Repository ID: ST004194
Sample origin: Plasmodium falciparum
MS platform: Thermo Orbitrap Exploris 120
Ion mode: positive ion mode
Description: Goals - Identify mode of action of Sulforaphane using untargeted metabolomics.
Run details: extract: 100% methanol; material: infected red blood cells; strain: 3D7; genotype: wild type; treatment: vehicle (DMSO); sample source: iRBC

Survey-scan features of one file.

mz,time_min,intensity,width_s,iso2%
857.369,14.00,7.7e5,17,-
372.249,14.00,6.3e5,131,-
713.224,14.00,6.2e5,13,-
952.410,14.00,5.9e5,5,-
697.522,14.00,5.1e5,34,-
715.225,14.00,5.0e5,7,-
857.169,14.00,4.2e5,12,-
856.169,14.00,4.2e5,15,-
245.186,14.00,3.4e5,48,-
476.374,14.00,3.0e5,15,-
259.165,14.00,2.9e5,16,-
951.076,14.00,2.9e5,17,-
446.323,14.00,2.5e5,36,-
277.199,14.00,2.4e5,65,-
713.475,14.02,2.0e6,17,-
778.245,14.02,9.6e5,10,-
777.971,14.02,5.0e5,14,-
627.433,14.02,4.7e5,50,-
658.515,14.02,4.4e5,14,-
705.390,14.02,4.3e5,8,-
705.306,14.02,3.5e5,12,-
713.141,14.02,3.4e5,17,-
952.521,14.02,3.3e5,15,-
342.265,14.02,2.7e5,35,-
375.239,14.02,2.7e5,36,-
659.825,14.03,5.2e5,12,-
566.428,14.03,2.8e5,30,-
709.971,14.03,2.5e5,23,-
779.337,14.05,7.8e5,20,-
349.767,14.05,7.5e5,42,-
778.518,14.05,7.4e5,12,-
857.670,14.05,5.5e5,14,-
207.155,14.05,2.8e5,14,-
341.764,14.06,1.8e6,56,-
696.538,14.06,1.4e6,107,-
432.307,14.06,1.3e6,46,-
471.354,14.06,1.1e6,115,-
104.071,14.06,1.0e6,50,-
453.360,14.06,1.0e6,15,-
340.270,14.06,8.7e5,27,-
